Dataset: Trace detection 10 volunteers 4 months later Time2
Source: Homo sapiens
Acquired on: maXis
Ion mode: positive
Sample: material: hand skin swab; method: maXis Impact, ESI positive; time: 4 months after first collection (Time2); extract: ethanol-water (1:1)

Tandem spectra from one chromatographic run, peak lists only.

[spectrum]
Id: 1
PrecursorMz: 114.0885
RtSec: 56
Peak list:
114.092;100, 96.050;28, 84.012;28, 94.042;28, 108.958;26, 86.055;25, 93.018;23, 86.072;22, 100.941;21, 97.024;5

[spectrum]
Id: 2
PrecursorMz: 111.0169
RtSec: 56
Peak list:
79.016;100, 97.027;96, 99.013;58, 91.021;55, 98.009;55, 100.031;49, 88.022;48, 88.038;46, 106.036;44, 109.016;43

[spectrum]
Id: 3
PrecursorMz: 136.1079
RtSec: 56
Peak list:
121.091;100, 117.034;88, 118.092;88, 119.002;83, 126.049;81, 124.050;74, 119.093;72, 115.999;68, 134.053;65, 86.942;59

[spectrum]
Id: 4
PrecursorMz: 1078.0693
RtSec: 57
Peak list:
157.083;100, 784.860;47, 697.364;35, 233.061;29, 849.890;28, 673.810;28, 782.014;26, 912.463;24, 738.101;22, 756.036;22

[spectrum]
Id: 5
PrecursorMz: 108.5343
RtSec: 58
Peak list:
76.996;100, 105.045;93

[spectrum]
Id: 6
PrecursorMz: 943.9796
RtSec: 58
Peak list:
943.988;100, 647.001;39, 491.864;37, 832.148;34, 631.063;33, 244.918;27, 627.119;27, 549.798;26, 197.073;26, 195.105;23

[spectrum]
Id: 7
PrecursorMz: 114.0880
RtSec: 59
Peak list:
114.090;100, 111.031;15, 85.059;10

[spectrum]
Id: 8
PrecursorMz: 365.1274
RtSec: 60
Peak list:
207.073;100, 188.925;97, 291.041;93, 343.026;92, 223.104;90, 233.116;89, 157.082;83, 183.103;83, 233.009;83, 198.997;82

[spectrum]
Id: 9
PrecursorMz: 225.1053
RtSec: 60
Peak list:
225.106;100, 143.959;91, 184.985;87, 140.995;56, 170.009;56, 183.087;55, 115.967;51, 126.964;50, 107.088;49, 113.957;48

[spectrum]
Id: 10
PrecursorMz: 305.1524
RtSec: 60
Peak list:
305.153;100, 175.072;47, 183.105;43, 284.190;42, 137.062;39, 217.163;38, 267.190;38, 243.037;37, 115.008;35, 181.048;35

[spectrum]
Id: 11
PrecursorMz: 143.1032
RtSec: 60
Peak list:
143.107;100, 84.956;59, 125.097;39, 107.082;35, 110.028;23, 125.986;22, 133.977;20, 97.963;19, 97.100;18, 83.079;18

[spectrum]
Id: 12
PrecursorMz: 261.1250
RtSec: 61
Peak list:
218.040;100, 248.042;74, 203.057;72, 217.080;66, 199.028;64, 227.060;61, 209.061;59, 213.966;59, 231.087;59, 243.059;59

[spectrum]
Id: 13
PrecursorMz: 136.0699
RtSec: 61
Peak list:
136.071;100, 106.014;68, 105.034;62, 95.982;56, 118.941;53, 117.992;51, 119.034;43, 115.962;42, 89.051;36

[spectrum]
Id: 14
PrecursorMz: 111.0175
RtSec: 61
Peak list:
79.016;100, 88.021;54, 78.998;38, 100.007;37, 99.009;35, 100.031;34, 109.016;33, 88.006;32, 97.030;32, 87.003;31

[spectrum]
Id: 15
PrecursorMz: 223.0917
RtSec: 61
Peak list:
223.095;100, 165.078;42, 211.053;34, 141.954;32, 165.048;30, 141.022;30, 179.141;29, 215.059;28, 212.104;27, 201.139;26

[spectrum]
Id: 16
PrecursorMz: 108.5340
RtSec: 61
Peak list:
98.508;100, 89.503;50, 93.037;11

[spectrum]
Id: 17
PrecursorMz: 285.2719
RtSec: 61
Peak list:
285.275;100, 153.040;50, 196.166;50, 244.986;50, 192.868;47, 240.055;47, 164.052;45, 227.162;45, 149.014;44, 240.990;44

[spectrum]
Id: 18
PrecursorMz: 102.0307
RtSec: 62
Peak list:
88.022;100, 79.015;88, 97.027;48, 100.033;25, 84.958;17, 99.024;12, 89.022;11, 80.020;11, 91.026;10, 87.976;9

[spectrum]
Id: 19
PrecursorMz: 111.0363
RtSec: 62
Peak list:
88.022;100, 100.031;58, 97.030;48, 91.028;36, 111.034;36, 97.006;34, 88.001;31, 82.021;26, 96.013;22, 87.003;21

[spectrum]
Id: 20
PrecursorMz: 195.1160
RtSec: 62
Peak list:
195.119;100, 133.082;59, 135.022;59, 152.998;58, 85.101;57, 136.072;56, 122.014;50, 89.068;50, 138.064;47, 128.104;45

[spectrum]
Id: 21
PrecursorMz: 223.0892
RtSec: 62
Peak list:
97.967;100, 223.090;79, 85.097;51, 160.990;47, 194.083;46, 109.058;45, 179.066;42, 121.084;39, 137.004;39, 182.903;39

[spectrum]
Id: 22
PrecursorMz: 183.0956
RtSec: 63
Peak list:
183.099;100, 159.969;21, 141.957;19, 161.969;10, 113.965;7, 97.972;6, 75.042;6, 161.926;6, 165.085;5, 171.044;5

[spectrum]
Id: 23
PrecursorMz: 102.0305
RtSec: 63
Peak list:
88.023;100, 79.017;85, 97.026;30, 100.030;26, 84.960;24, 91.023;13, 82.019;13, 89.019;13, 97.010;11, 84.009;8

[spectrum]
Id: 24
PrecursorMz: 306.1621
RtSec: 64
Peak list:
306.161;100, 128.070;67, 227.060;61, 173.132;53, 241.058;52, 265.018;49, 184.947;46, 291.021;43, 162.067;41, 239.088;39

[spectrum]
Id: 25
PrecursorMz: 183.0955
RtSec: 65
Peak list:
141.956;100, 97.966;98, 142.963;72, 159.967;70, 143.958;54, 167.110;46, 165.089;42, 163.961;40, 98.080;39, 97.099;37

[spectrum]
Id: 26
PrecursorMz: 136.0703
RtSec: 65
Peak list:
136.073;100, 120.024;36, 124.053;35, 125.054;35, 108.031;33, 126.046;30, 113.965;29, 97.987;27, 133.032;26, 117.927;22

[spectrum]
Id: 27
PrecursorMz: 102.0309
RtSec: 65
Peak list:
88.022;100, 79.018;80, 97.028;65, 91.026;29, 89.027;16, 94.977;13, 84.978;13, 100.032;12, 96.926;5, 91.986;4

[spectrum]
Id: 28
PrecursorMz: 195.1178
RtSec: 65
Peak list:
195.122;100, 136.078;69, 173.093;43, 155.031;39, 128.023;37, 174.084;35, 130.012;33, 133.082;33, 159.994;33, 174.000;33

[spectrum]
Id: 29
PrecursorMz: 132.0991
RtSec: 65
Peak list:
132.100;100, 111.020;59, 115.085;50, 84.962;46, 104.007;46, 113.965;45, 112.014;43, 114.101;43, 86.097;41, 88.003;41

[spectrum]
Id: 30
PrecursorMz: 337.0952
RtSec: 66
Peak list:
258.005;100, 235.083;93, 261.077;82, 331.231;80, 224.005;75, 294.734;74, 287.153;71, 177.099;70, 265.031;70, 225.106;68

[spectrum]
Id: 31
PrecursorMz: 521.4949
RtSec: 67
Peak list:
507.499;100, 468.473;46, 175.031;45, 243.059;45, 440.958;44, 455.227;44, 372.246;41, 491.229;41, 444.988;38, 281.058;38

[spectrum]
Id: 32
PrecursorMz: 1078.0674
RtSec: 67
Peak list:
157.083;100, 611.892;29, 622.394;28, 835.470;20, 609.866;20, 821.475;19, 767.279;18, 789.976;16, 797.686;15, 806.485;15

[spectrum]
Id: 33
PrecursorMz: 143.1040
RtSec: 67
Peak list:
143.105;100, 125.095;77, 125.987;47, 109.023;28, 107.080;27, 126.107;27, 125.114;26, 84.956;24, 83.048;24, 108.094;22

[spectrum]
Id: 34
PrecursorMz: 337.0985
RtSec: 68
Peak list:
204.051;100, 155.058;91, 181.043;86, 196.040;86, 206.063;86, 222.047;86, 294.973;80, 335.114;75, 173.009;73, 245.068;69

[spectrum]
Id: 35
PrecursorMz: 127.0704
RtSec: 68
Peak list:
98.013;100, 84.958;80, 110.008;73, 82.014;68, 100.989;62, 109.062;62, 110.974;55, 92.015;54, 127.073;54, 113.002;46

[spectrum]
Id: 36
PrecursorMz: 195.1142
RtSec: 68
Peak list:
84.962;100, 138.062;77, 157.971;71, 82.025;69, 174.061;64, 130.960;63, 137.054;61, 166.987;60, 154.076;59, 153.028;57

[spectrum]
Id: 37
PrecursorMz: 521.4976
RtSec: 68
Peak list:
498.494;100, 188.067;55, 507.488;52, 451.489;50, 427.044;50, 152.076;48, 326.132;45, 418.080;41, 358.969;41, 364.192;40

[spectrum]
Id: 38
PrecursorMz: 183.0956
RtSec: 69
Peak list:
183.099;100, 159.969;23, 141.959;12, 142.962;10, 97.967;9, 160.965;7, 140.958;6, 114.962;6, 125.993;6, 101.951;5

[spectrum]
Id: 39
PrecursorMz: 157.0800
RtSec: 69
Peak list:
157.083;100, 137.023;12, 153.060;12, 113.965;10, 112.073;10, 133.977;9, 97.993;9, 139.076;9, 116.987;9, 147.091;9

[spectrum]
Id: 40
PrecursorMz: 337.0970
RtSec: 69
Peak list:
210.080;100, 180.072;99, 207.119;99, 111.054;93, 294.235;93, 153.809;85, 226.119;85, 238.943;85, 271.003;85, 130.976;81

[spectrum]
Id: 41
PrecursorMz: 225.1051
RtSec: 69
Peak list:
161.969;100, 143.958;89, 153.050;61, 127.040;57, 213.090;52, 139.986;52, 119.086;50, 159.963;50, 183.084;49, 120.081;47

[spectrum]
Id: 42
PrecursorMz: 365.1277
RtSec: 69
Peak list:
365.133;100, 183.107;41, 160.899;35, 113.062;32, 202.072;32, 360.252;30, 167.041;29, 233.070;29, 294.867;29, 272.870;27

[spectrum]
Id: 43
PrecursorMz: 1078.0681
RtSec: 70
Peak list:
157.082;100, 553.097;25, 650.894;25, 498.831;24, 968.058;24, 655.829;24, 529.859;21, 754.569;20, 217.121;20, 640.849;19

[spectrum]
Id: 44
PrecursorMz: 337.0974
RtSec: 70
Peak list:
337.102;100, 235.055;35, 335.176;34, 179.064;32, 183.109;32, 143.105;31, 177.160;30, 313.022;29, 257.034;29, 181.086;28

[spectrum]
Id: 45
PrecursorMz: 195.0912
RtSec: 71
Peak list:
136.074;100, 133.082;49, 195.090;44, 131.944;32, 153.044;32, 164.065;26, 162.075;24, 148.027;23, 109.099;22, 154.971;21

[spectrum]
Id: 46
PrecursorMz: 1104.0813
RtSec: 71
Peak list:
183.100;100, 184.099;26, 395.820;15, 185.079;15, 583.330;15, 283.171;14, 779.305;13, 288.988;12, 181.081;11, 603.028;11

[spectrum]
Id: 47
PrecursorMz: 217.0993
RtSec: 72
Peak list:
161.099;100, 170.039;86, 125.993;82, 177.006;81, 199.031;78, 142.042;77, 143.992;77, 109.099;70, 212.072;69, 189.045;66

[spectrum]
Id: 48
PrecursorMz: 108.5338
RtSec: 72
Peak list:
95.033;100, 86.024;94, 87.003;90, 84.954;62, 97.024;16

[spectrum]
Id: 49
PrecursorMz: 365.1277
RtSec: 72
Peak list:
183.095;100, 310.896;100, 277.735;98, 287.039;97, 363.243;92, 298.962;88, 316.037;88, 253.093;86, 303.154;86, 332.398;86

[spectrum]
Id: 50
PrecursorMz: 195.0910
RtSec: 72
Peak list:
195.092;100, 172.975;32, 158.974;30, 137.065;29, 165.875;27, 107.084;27, 132.005;26, 161.056;26, 148.966;25, 155.038;25

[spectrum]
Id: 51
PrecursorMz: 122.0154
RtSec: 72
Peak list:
102.036;100, 95.008;67, 100.034;53, 88.020;52, 89.025;48, 117.990;45, 106.895;44, 83.106;43, 109.033;39, 104.007;38

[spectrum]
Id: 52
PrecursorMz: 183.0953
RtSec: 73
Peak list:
183.099;100, 141.957;12, 165.089;10, 159.968;10, 97.969;9, 160.047;4, 161.969;4, 166.023;4, 148.929;4, 87.049;4

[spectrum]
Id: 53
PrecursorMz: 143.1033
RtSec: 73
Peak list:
143.105;100, 85.066;66, 97.101;64, 107.086;59, 121.051;53, 126.042;51, 109.064;50, 125.094;50, 125.989;49, 82.027;45

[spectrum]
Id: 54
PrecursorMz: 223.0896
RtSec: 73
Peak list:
141.958;100, 159.966;77, 195.047;62, 210.152;57, 211.053;56, 185.082;55, 204.088;54, 144.994;53, 176.035;50, 205.122;49

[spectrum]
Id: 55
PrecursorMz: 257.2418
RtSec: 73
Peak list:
113.100;100, 235.061;97, 251.048;90, 227.060;89, 205.173;84, 217.121;82, 139.036;81, 197.089;81, 214.925;77, 105.067;73

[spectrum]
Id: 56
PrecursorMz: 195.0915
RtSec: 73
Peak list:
136.072;100, 195.093;72, 176.979;71, 163.029;56, 84.960;53, 127.121;52, 86.973;50, 138.067;50, 184.108;48, 135.073;46

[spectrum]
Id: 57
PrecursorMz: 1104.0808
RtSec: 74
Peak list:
183.100;100, 184.099;32, 181.096;26, 527.425;20, 986.061;20, 373.233;18, 945.998;18, 804.925;17, 770.463;17, 391.125;16

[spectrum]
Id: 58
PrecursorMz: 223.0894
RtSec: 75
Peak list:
177.117;100, 201.142;96, 199.081;88, 173.069;86, 176.057;86, 91.032;84, 204.057;84, 212.083;84, 205.087;83, 127.007;80

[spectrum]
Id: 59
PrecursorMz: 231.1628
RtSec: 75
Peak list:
190.978;100, 194.118;100, 197.113;91, 95.087;89, 185.014;88, 160.987;85, 201.074;83, 82.027;82, 132.101;82, 143.956;82

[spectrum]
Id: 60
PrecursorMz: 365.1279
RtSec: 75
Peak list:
365.130;100, 183.109;33, 164.039;31, 346.896;29, 167.074;27, 252.997;27, 316.047;27, 99.042;26, 232.065;25, 184.979;25

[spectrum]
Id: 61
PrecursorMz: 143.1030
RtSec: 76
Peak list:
143.106;100, 125.095;55, 84.942;47, 107.083;41, 84.047;31, 125.988;30, 85.066;27, 105.032;27, 91.017;25, 113.972;24

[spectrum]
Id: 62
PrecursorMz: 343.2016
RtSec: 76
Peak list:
183.098;100, 181.080;45, 278.073;38, 322.226;32, 287.042;31, 201.015;30, 163.072;30, 251.124;28, 279.189;28, 222.940;28

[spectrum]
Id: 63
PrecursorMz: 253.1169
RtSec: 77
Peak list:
207.110;100, 166.084;90, 217.993;58, 127.097;50, 86.062;46, 211.053;46, 211.100;45, 232.093;45, 229.948;44, 170.053;43

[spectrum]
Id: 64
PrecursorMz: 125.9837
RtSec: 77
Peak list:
84.957;100, 102.990;39, 78.994;37, 99.004;31, 102.962;30, 110.970;29, 106.016;28, 115.030;24, 108.989;12, 81.083;7

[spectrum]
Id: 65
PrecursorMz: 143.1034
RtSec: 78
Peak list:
143.104;100, 125.094;57, 84.958;24, 129.088;21, 97.103;16, 126.109;16, 85.066;15, 131.040;14, 102.998;14, 116.968;14

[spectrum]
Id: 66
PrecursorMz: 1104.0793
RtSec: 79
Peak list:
183.099;100, 586.801;25, 848.028;19, 369.123;19, 184.098;18, 181.083;18, 825.844;16, 1009.916;15, 939.484;14, 778.811;13

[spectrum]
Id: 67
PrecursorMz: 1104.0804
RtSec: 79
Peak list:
183.098;100, 943.994;21, 184.102;21, 975.124;15, 790.015;14, 1091.746;14, 807.050;13, 691.924;13, 161.126;13, 823.312;12

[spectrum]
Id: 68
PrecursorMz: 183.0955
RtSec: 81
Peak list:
141.957;100, 159.968;75, 97.969;52, 155.068;34, 117.977;29, 172.100;28, 142.960;28, 123.044;26, 143.963;26, 99.968;26

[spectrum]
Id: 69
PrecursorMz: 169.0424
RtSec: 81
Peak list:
111.008;100, 147.041;65, 139.105;56, 153.097;56, 159.069;55, 169.045;52, 149.954;50, 127.005;48, 142.064;43, 151.077;39

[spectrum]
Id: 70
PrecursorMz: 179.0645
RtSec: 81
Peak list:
132.002;100, 137.079;54, 150.012;54, 168.071;53, 143.956;52, 169.045;52, 142.092;47, 159.046;47, 81.081;43, 166.974;43

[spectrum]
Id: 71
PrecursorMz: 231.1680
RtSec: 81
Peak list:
184.113;100, 231.169;96, 166.108;64, 120.081;59, 80.081;56, 84.040;55, 118.087;55, 198.144;53, 158.959;51, 225.868;49

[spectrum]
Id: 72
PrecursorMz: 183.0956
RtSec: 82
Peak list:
183.099;100, 159.964;16, 141.958;10, 165.092;7, 140.993;5, 142.976;5, 125.064;5, 143.957;4, 140.073;4, 147.984;4

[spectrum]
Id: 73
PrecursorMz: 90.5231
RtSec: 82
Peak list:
88.023;100, 79.017;74, 87.003;17

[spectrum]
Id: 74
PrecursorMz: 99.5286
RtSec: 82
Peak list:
88.001;100, 88.070;84, 79.014;79

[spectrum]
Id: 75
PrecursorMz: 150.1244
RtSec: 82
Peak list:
150.128;100, 132.003;12, 110.008;8, 88.019;5, 133.080;5, 84.958;5, 147.053;5, 101.009;5, 135.117;5, 148.010;5

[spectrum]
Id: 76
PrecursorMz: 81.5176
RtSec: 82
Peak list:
79.017;100

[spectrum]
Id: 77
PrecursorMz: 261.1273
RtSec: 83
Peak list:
203.929;100, 238.055;84, 143.106;79, 242.166;79, 98.973;78, 180.070;77, 185.909;77, 107.047;75, 147.079;74, 183.096;74

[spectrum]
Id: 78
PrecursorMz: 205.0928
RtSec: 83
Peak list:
188.069;100, 146.059;50, 205.096;25, 189.073;18, 170.061;18, 147.061;8, 144.080;6, 164.042;5, 129.960;5, 159.091;5

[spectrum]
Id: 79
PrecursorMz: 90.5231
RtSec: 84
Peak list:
88.022;100, 79.014;42, 89.002;21, 78.883;19

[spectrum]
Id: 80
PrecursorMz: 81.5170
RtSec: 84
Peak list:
79.015;100, 78.950;17, 79.099;9

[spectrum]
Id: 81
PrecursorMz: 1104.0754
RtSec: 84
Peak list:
183.098;100, 114.095;12, 603.057;11, 184.106;10, 185.074;10, 185.104;10, 647.416;9, 746.369;9, 181.104;8, 205.099;8

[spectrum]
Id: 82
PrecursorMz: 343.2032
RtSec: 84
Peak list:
183.099;100, 105.030;24, 153.089;22, 158.096;19, 327.209;19, 163.039;19, 229.116;18, 253.156;18, 265.112;18, 171.109;17

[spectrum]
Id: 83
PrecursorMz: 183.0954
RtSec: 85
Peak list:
183.099;100, 141.961;14, 159.968;8, 165.092;5, 143.960;5, 161.968;5, 125.058;5, 172.034;4, 114.957;3, 159.066;3

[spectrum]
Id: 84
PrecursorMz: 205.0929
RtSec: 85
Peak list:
188.070;100, 146.058;33, 205.096;29, 144.077;15, 159.093;11, 189.073;8, 147.066;7, 170.060;7, 145.083;6, 161.068;6

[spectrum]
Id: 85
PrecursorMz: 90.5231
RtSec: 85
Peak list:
90.525;100, 79.016;89, 88.021;69, 79.515;30, 78.998;28

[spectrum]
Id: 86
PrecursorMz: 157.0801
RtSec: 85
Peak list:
137.028;100, 141.088;88, 110.070;87, 128.054;87, 106.991;85, 81.011;83, 139.958;75, 98.024;64, 131.905;10

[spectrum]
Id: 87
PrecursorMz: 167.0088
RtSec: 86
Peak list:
125.985;100, 149.092;63, 109.097;61, 144.023;61, 84.964;59, 151.037;55, 162.022;53, 121.067;50, 143.992;50, 162.000;50

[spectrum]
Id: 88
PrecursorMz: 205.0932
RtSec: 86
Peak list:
188.071;100, 146.059;32, 159.091;11, 186.961;10, 189.073;9, 144.082;6, 118.063;5, 142.095;5, 143.107;5, 145.049;4

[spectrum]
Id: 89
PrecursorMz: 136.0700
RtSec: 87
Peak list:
136.074;100, 133.055;23, 91.068;17, 91.051;16, 117.032;12, 95.062;9, 91.105;6, 134.039;6

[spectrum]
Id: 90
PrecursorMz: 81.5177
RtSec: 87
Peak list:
79.016;100, 80.015;35

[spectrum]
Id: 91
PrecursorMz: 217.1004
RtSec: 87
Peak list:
217.103;100, 183.041;29, 193.056;27, 193.128;27, 109.110;27, 195.102;27, 199.134;27, 97.099;26, 125.093;26, 142.104;24

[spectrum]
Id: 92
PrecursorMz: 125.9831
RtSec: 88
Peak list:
84.958;100, 79.017;69, 115.027;64, 102.970;55, 113.929;54, 81.070;52, 106.026;42, 116.860;42, 108.983;40

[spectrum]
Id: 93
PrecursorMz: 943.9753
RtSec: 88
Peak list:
442.346;100, 712.008;90, 809.562;86, 590.422;79, 699.094;77, 870.007;76, 510.978;73, 184.068;70, 250.065;66, 302.932;63

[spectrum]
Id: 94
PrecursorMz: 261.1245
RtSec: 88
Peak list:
132.103;100, 183.090;78, 171.085;61, 225.142;59, 200.043;55, 245.071;52, 251.026;52, 171.106;51, 200.130;49, 162.922;46

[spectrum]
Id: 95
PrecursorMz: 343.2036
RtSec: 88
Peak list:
183.100;100, 184.100;38, 163.072;27, 179.080;25, 285.032;21, 327.114;20, 237.110;20, 324.183;19, 212.011;18, 217.031;18

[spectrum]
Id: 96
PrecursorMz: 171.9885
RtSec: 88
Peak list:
132.004;100, 150.009;77, 155.103;73, 99.052;65, 152.954;63, 139.044;51, 161.033;49, 97.059;47, 109.041;47, 151.040;46

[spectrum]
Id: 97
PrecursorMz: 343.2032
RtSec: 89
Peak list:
183.097;100, 163.071;23, 184.106;17, 324.105;16, 277.894;15, 181.086;15, 151.035;13, 146.130;13, 213.088;13, 255.044;12

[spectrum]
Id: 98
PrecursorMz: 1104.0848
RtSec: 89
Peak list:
183.100;100, 330.311;59, 776.957;28, 184.103;27, 943.994;27, 183.129;24, 181.083;23, 968.046;23, 183.024;22, 189.070;22

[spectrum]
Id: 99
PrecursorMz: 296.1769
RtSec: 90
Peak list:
183.099;100, 257.241;31, 89.061;28, 236.969;25, 163.004;24, 275.008;24, 239.242;23, 203.009;23, 220.206;23, 164.050;22

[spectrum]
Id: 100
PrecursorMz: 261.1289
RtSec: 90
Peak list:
261.132;100, 132.100;32, 217.082;19, 243.034;18, 142.833;16, 244.239;15, 259.173;14, 237.055;14, 165.071;13, 143.107;13
